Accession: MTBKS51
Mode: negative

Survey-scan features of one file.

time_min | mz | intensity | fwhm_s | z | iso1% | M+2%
12.90 | 117.929 | 2.5e1 | 12 | - | - | -
12.90 | 173.830 | 8.1e0 | 3 | - | - | -
12.90 | 135.902 | 7.1e0 | 6 | - | - | -
12.91 | 311.166 | 3.0e1 | 2 | - | - | -
12.92 | 174.832 | 4.1e1 | 7 | - | - | -
12.93 | 114.933 | 1.4e1 | 6 | - | - | -
12.93 | 201.803 | 8.1e0 | 4 | - | - | -
12.95 | 134.898 | 3.4e1 | 4 | - | - | -
12.95 | 136.874 | 3.3e1 | 6 | - | - | -
12.95 | 309.174 | 1.4e1 | 7 | - | - | -
12.96 | 206.972 | 1.2e1 | 6 | - | - | -
12.98 | 197.808 | 4.5e1 | 4 | - | - | -
12.98 | 160.842 | 4.3e1 | 19 | - | - | -
12.98 | 138.872 | 2.6e1 | 5 | - | - | -
12.99 | 127.871 | 1.1e1 | 11 | - | - | -
13.00 | 161.870 | 1.2e1 | 6 | - | - | -
13.00 | 199.849 | 1.1e1 | 3 | - | - | -
13.00 | 162.980 | 8.1e0 | 3 | - | - | -
13.01 | 134.875 | 3.1e1 | 6 | - | - | -
13.01 | 316.739 | 1.6e1 | 5 | - | - | -
13.01 | 118.901 | 9.5e0 | 4 | - | - | -
13.02 | 125.876 | 1.5e1 | 6 | - | - | -
13.03 | 195.811 | 4.1e1 | 18 | - | - | -
13.03 | 162.841 | 3.8e1 | 10 | - | - | -
13.03 | 299.256 | 2.3e1 | 3 | - | - | -
13.04 | 486.288 | 3.1e1 | 8 | - | - | -
13.04 | 199.164 | 8.1e0 | 3 | - | - | -
13.04 | 310.751 | 6.1e0 | 4 | - | - | -
13.05 | 314.731 | 1.3e1 | 4 | - | - | -
13.05 | 182.859 | 1.0e1 | 4 | - | - | -
13.05 | 270.860 | 8.1e0 | 5 | - | - | -
13.06 | 180.863 | 1.1e1 | 3 | - | - | -
13.08 | 405.263 | 2.0e1 | 5 | - | - | -
13.09 | 713.155 | 9.1e0 | 4 | - | - | -
13.10 | 199.857 | 7.8e0 | 3 | - | - | -
13.10 | 518.960 | 7.1e0 | 3 | - | - | -
13.11 | 114.930 | 8.1e0 | 4 | - | - | -
13.11 | 353.203 | 7.1e0 | 5 | - | - | -
13.12 | 100.931 | 4.5e1 | 18 | - | - | -
13.12 | 118.903 | 1.2e1 | 4 | - | - | -
13.13 | 102.946 | 1.5e1 | 6 | - | - | -
13.13 | 114.939 | 1.2e1 | 7 | - | - | -
13.14 | 264.171 | 2.0e1 | 7 | - | - | -
13.14 | 199.805 | 1.9e1 | 4 | - | - | -
13.15 | 134.888 | 4.6e1 | 5 | - | - | -
13.15 | 320.718 | 1.2e1 | 3 | - | - | -
13.15 | 201.802 | 7.1e0 | 4 | - | - | -
13.16 | 311.169 | 2.5e1 | 3 | - | - | -
13.17 | 135.905 | 8.1e0 | 6 | - | - | -
13.17 | 163.867 | 7.6e0 | 5 | - | - | -
13.17 | 160.845 | 3.8e1 | 8 | - | - | -
13.17 | 117.929 | 3.3e1 | 8 | - | - | -
13.18 | 197.806 | 4.2e1 | 4 | - | - | -
13.18 | 195.815 | 3.2e1 | 5 | - | - | -
13.18 | 264.165 | 2.7e1 | 5 | - | - | -
13.18 | 137.011 | 2.5e1 | 7 | - | - | -
13.18 | 318.732 | 1.6e1 | 9 | - | - | -
13.19 | 314.740 | 1.4e1 | 6 | - | - | -
13.20 | 174.827 | 3.7e1 | 4 | - | - | -
13.20 | 162.839 | 3.0e1 | 4 | - | - | -
13.20 | 140.873 | 1.0e1 | 3 | - | - | -
13.21 | 100.933 | 3.4e1 | 6 | - | - | -
13.22 | 138.872 | 2.2e1 | 3 | - | - | -
13.22 | 309.174 | 1.3e1 | 7 | - | - | -
13.22 | 197.858 | 7.1e0 | 6 | - | - | -
13.23 | 176.830 | 1.1e1 | 4 | - | - | -
13.23 | 161.871 | 1.0e1 | 3 | - | - | -
13.23 | 324.751 | 9.1e0 | 4 | - | - | -
13.24 | 486.292 | 2.6e1 | 2 | - | - | -
13.24 | 138.867 | 1.9e1 | 4 | - | - | -
13.24 | 125.872 | 1.6e1 | 12 | - | - | -
13.24 | 199.859 | 1.3e1 | 4 | - | - | -
13.26 | 117.931 | 2.5e1 | 6 | - | - | -
13.26 | 182.869 | 1.3e1 | 5 | - | - | -
13.27 | 168.834 | 7.0e1 | 6 | - | - | -
13.27 | 136.873 | 4.4e1 | 5 | - | - | -
13.27 | 113.930 | 9.1e0 | 3 | - | - | -
13.28 | 162.839 | 3.2e1 | 17 | - | - | -
13.28 | 210.835 | 1.0e1 | 4 | - | - | -
13.28 | 487.286 | 6.2e0 | 6 | - | - | -
13.29 | 208.822 | 1.3e1 | 9 | - | - | -
13.29 | 184.862 | 7.2e0 | 6 | - | - | -
13.30 | 174.832 | 4.8e1 | 5 | - | - | -
13.30 | 178.864 | 1.7e1 | 4 | - | - | -
13.30 | 171.836 | 1.1e1 | 3 | - | - | -
13.30 | 102.949 | 9.4e0 | 5 | - | - | -
13.31 | 136.878 | 3.1e1 | 3 | - | - | -
13.32 | 195.814 | 3.5e1 | 10 | - | - | -
13.33 | 180.864 | 2.2e1 | 6 | - | - | -
13.34 | 199.803 | 1.9e1 | 5 | - | - | -
13.34 | 117.926 | 2.3e1 | 7 | - | - | -
13.35 | 180.858 | 1.8e1 | 8 | - | - | -
13.35 | 110.941 | 7.1e0 | 5 | - | - | -
13.36 | 325.185 | 1.4e1 | 7 | - | - | -
13.36 | 171.834 | 1.0e1 | 6 | - | - | -
13.38 | 137.007 | 2.7e1 | 8 | - | - | -
13.39 | 113.925 | 7.1e0 | 5 | - | - | -
13.40 | 173.831 | 1.1e1 | 3 | - | - | -
13.40 | 264.167 | 1.0e1 | 4 | - | - | -
13.41 | 134.894 | 4.1e1 | 5 | - | - | -
13.42 | 174.829 | 5.4e1 | 26 | - | - | -
13.42 | 125.875 | 1.2e1 | 6 | - | - | -
13.43 | 100.934 | 3.6e1 | 5 | - | - | -
13.43 | 195.810 | 3.1e1 | 13 | - | - | -
13.44 | 316.728 | 2.0e1 | 4 | - | - | -
13.44 | 265.152 | 9.1e0 | 6 | - | - | -
13.45 | 199.809 | 2.9e1 | 5 | - | - | -
13.45 | 311.173 | 1.3e1 | 9 | - | - | -
13.45 | 405.271 | 2.9e1 | 3 | - | - | -
13.45 | 163.864 | 8.8e0 | 8 | - | - | -
13.46 | 161.869 | 1.6e1 | 6 | - | - | -
13.46 | 314.736 | 1.2e1 | 4 | - | - | -
13.48 | 160.842 | 3.8e1 | 27 | - | - | -
13.49 | 134.895 | 3.2e1 | 4 | - | - | -
13.49 | 110.944 | 7.1e0 | 5 | - | - | -
13.50 | 118.903 | 1.1e1 | 5 | - | - | -
13.50 | 183.011 | 9.1e0 | 5 | - | - | -
13.50 | 114.944 | 1.3e1 | 5 | - | - | -
13.50 | 102.944 | 1.1e1 | 7 | - | - | -
13.51 | 180.862 | 2.0e1 | 4 | - | - | -
13.53 | 100.930 | 4.0e1 | 25 | - | - | -
13.53 | 127.870 | 1.4e1 | 6 | - | - | -
13.55 | 138.873 | 2.6e1 | 20 | - | - | -
13.55 | 199.803 | 2.3e1 | 4 | - | - | -
13.55 | 206.829 | 8.1e0 | 5 | - | - | -
13.55 | 216.812 | 7.1e0 | 7 | - | - | -
13.55 | 188.904 | 7.1e0 | 8 | - | - | -
13.56 | 263.165 | 3.8e1 | 10 | - | - | -
13.56 | 180.867 | 2.2e1 | 4 | - | - | -
13.56 | 200.856 | 1.3e1 | 3 | - | - | -
13.57 | 157.930 | 1.0e1 | 2 | - | - | -
13.57 | 101.926 | 7.7e0 | 4 | - | - | -
13.58 | 199.807 | 1.7e1 | 9 | - | - | -
13.59 | 134.888 | 5.7e1 | 12 | - | - | -
13.59 | 485.288 | 5.7e1 | 7 | - | - | -
13.59 | 161.869 | 1.4e1 | 3 | - | - | -
13.60 | 339.194 | 9.1e0 | 4 | - | - | -
13.61 | 114.934 | 1.5e1 | 9 | - | - | -
13.61 | 140.870 | 8.1e0 | 6 | - | - | -
13.61 | 136.881 | 5.3e1 | 5 | - | - | -
13.61 | 311.176 | 6.5e0 | 5 | - | - | -
13.62 | 405.271 | 4.1e1 | 6 | - | - | -
13.63 | 118.900 | 7.1e0 | 7 | - | - | -
13.66 | 112.984 | 1.4e1 | 4 | - | - | -
13.66 | 713.179 | 9.1e0 | 9 | - | - | -
13.66 | 101.932 | 7.1e0 | 7 | - | - | -
13.67 | 465.345 | 1.2e1 | 4 | - | - | -
13.67 | 208.829 | 1.1e1 | 5 | - | - | -
13.67 | 135.900 | 8.1e0 | 7 | - | - | -
13.67 | 699.482 | 7.1e0 | 4 | - | - | -
13.69 | 200.848 | 8.1e0 | 7 | - | - | -
13.70 | 293.176 | 2.0e1 | 3 | - | - | -
13.70 | 314.730 | 1.3e1 | 6 | - | - | -
13.70 | 467.326 | 7.1e0 | 6 | - | - | -
13.71 | 263.164 | 2.8e1 | 7 | - | - | -
13.71 | 163.867 | 8.1e0 | 4 | - | - | -
13.72 | 321.222 | 1.5e1 | 5 | - | - | -
13.72 | 125.924 | 1.0e1 | 8 | - | - | -
13.72 | 140.870 | 1.0e1 | 3 | - | - | -
13.72 | 135.893 | 7.1e0 | 6 | - | - | -
13.73 | 101.938 | 1.1e1 | 4 | - | - | -
13.73 | 120.900 | 8.1e0 | 4 | - | - | -
13.74 | 325.189 | 1.6e1 | 8 | - | - | -
13.74 | 102.951 | 1.2e1 | 5 | - | - | -
13.74 | 481.323 | 1.0e1 | 4 | 1 | 40 | -
13.74 | 270.868 | 9.1e0 | 4 | - | - | -
13.75 | 164.836 | 1.2e1 | 5 | - | - | -
13.75 | 114.936 | 1.2e1 | 5 | - | - | -
13.76 | 182.860 | 1.5e1 | 8 | - | - | -
13.77 | 176.828 | 1.3e1 | 3 | - | - | -
13.78 | 485.287 | 4.6e1 | 12 | - | - | -
13.78 | 326.756 | 1.0e1 | 4 | - | - | -
13.78 | 197.808 | 2.8e1 | 4 | - | - | -
13.82 | 174.830 | 6.0e1 | 49 | - | - | -
13.82 | 136.871 | 4.0e1 | 6 | - | - | -
13.83 | 164.844 | 1.1e1 | 4 | - | - | -
13.83 | 168.989 | 7.9e0 | 4 | - | - | -
13.83 | 138.872 | 2.7e1 | 9 | - | - | -
13.84 | 144.902 | 1.2e1 | 3 | - | - | -
13.84 | 112.982 | 7.1e0 | 5 | - | - | -
13.85 | 263.164 | 3.2e1 | 12 | - | - | -
13.86 | 118.929 | 7.8e0 | 3 | - | - | -
13.87 | 325.192 | 2.2e1 | 4 | - | - | -
13.87 | 324.763 | 7.6e0 | 5 | - | - | -
13.88 | 100.931 | 5.7e1 | 20 | - | - | -
13.88 | 697.497 | 1.2e1 | 5 | - | - | -
13.88 | 163.869 | 1.0e1 | 4 | - | - | -
13.88 | 134.890 | 5.3e1 | 7 | - | - | -
13.90 | 182.864 | 1.7e1 | 3 | - | - | -
13.91 | 101.929 | 1.3e1 | 6 | - | - | -
13.91 | 102.911 | 9.1e0 | 11 | - | - | -
13.92 | 465.346 | 1.8e1 | 4 | - | - | -
13.92 | 164.840 | 9.1e0 | 3 | - | - | -
13.92 | 518.972 | 7.1e0 | 4 | - | - | -
13.93 | 112.988 | 1.1e1 | 7 | - | - | -
13.94 | 162.841 | 2.3e1 | 10 | - | - | -
13.94 | 199.848 | 2.1e1 | 3 | - | - | -
13.95 | 901.683 | 1.1e1 | 7 | - | - | -
13.96 | 140.870 | 1.4e1 | 5 | - | - | -
13.96 | 316.725 | 1.4e1 | 2 | - | - | -
